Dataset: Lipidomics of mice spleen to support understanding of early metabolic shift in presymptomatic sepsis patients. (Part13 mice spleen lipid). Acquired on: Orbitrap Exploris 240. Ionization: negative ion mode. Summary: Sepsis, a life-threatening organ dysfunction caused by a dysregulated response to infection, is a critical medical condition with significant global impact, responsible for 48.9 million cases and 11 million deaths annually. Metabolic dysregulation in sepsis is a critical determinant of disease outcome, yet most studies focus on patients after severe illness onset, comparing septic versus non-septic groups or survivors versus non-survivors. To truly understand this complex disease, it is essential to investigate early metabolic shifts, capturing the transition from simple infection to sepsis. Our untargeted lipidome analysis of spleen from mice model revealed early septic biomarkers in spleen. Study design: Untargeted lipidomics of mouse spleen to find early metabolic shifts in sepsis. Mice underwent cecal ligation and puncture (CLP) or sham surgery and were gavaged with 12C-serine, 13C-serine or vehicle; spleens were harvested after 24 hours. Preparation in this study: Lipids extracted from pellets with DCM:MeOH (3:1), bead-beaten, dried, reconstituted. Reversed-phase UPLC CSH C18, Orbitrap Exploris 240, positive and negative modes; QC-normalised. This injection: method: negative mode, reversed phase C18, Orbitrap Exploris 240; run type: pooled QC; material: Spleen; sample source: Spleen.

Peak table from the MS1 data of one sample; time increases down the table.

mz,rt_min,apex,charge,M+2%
469.021,0.83,2.8e5,-,-
682.054,0.84,1.9e6,1,36
230.766,0.84,6.8e5,-,-
653.102,0.84,3.7e5,-,-
485.998,0.84,3.0e5,-,-
477.964,0.85,2.6e6,1,44
540.115,0.85,1.5e6,-,-
511.162,0.85,1.1e6,-,-
414.995,0.85,1.1e6,-,-
638.010,0.85,6.7e5,1,-
346.054,0.85,4.0e5,-,-
742.021,0.85,3.4e5,1,-
627.981,0.85,2.7e5,-,-
317.101,0.86,1.4e6,1,-
461.000,0.86,1.4e6,1,-
535.019,0.86,4.6e5,-,-
495.048,0.86,3.3e5,-,-
309.174,0.86,2.8e5,-,-
623.109,0.87,1.6e6,1,33
568.128,0.87,1.1e6,1,-
642.033,0.87,1.0e6,1,65
712.029,0.87,8.2e5,1,36
480.962,0.87,4.6e5,-,-
650.066,0.87,3.9e5,1,-
608.055,0.87,3.7e5,-,-
666.024,0.87,3.3e5,-,-
604.105,0.87,3.2e5,-,-
585.181,0.87,2.9e5,-,-
756.073,0.88,1.7e6,1,49
558.933,0.88,1.6e6,1,42
311.169,0.88,1.5e6,1,-
413.003,0.88,1.1e6,1,-
300.026,0.88,1.0e6,-,-
301.023,0.88,8.1e5,-,-
606.057,0.88,7.7e5,-,-
607.057,0.88,5.0e5,-,-
592.004,0.88,4.7e5,1,60
724.083,0.88,3.9e5,-,-
437.943,0.90,2.7e6,1,77
313.078,0.90,2.5e6,1,11
388.155,0.90,1.5e6,1,-
456.005,0.90,1.2e6,1,-
651.122,0.90,1.1e6,1,39
678.080,0.90,1.0e6,1,-
697.127,0.90,9.8e5,1,38
561.932,0.90,8.8e5,1,26
445.976,0.90,8.6e5,1,-
507.983,0.90,8.4e5,1,24
441.937,0.90,7.2e5,1,-
548.904,0.90,6.0e5,1,52
473.054,0.90,5.9e5,1,19
474.991,0.90,5.8e5,1,-
525.988,0.90,5.3e5,1,23
479.029,0.90,5.0e5,1,17
497.034,0.90,4.7e5,-,-
716.052,0.90,4.7e5,1,97
470.978,0.90,4.6e5,1,-
403.048,0.90,4.6e5,1,-
497.954,0.90,4.0e5,1,65
402.974,0.90,4.0e5,-,-
472.054,0.90,3.9e5,-,-
433.043,0.90,3.4e5,-,-
551.903,0.90,3.4e5,1,38
817.041,0.90,2.7e5,-,-
421.226,0.90,2.6e5,-,-
451.966,0.91,8.4e5,1,-
740.041,0.91,6.2e5,-,-
666.060,0.92,1.4e6,1,47
443.985,0.93,1.4e6,1,-
433.956,0.93,1.1e6,1,48
209.013,0.93,9.1e5,-,-
547.997,0.94,2.9e5,1,36
210.950,0.95,5.6e5,-,-
473.074,0.96,5.3e5,1,-
256.955,0.96,4.6e5,-,-
221.025,0.97,4.2e5,-,-
225.025,0.97,3.3e5,-,-
325.184,0.98,9.1e5,1,-
547.960,0.98,6.5e5,1,28
224.027,0.98,4.8e5,-,-
537.931,0.98,4.1e5,1,61
519.006,0.99,6.6e5,-,-
507.939,1.01,2.7e6,1,48
562.012,1.01,2.6e6,1,31
517.968,1.01,2.4e6,1,26
533.059,1.01,2.1e6,1,22
740.042,1.01,2.0e6,1,47
612.330,1.01,1.5e6,1,-
551.984,1.01,1.2e6,1,55
497.910,1.01,5.6e5,1,77
618.900,1.01,2.7e5,1,-
651.123,1.02,8.8e5,1,46
716.052,1.02,5.4e5,1,76
538.315,1.02,4.2e5,1,-
257.768,1.02,3.9e5,-,-
679.080,1.02,2.6e5,-,-
359.084,1.03,1.4e6,-,-
401.052,1.03,5.6e5,1,-
565.012,1.04,1.1e6,1,20
583.937,1.04,3.3e5,-,-
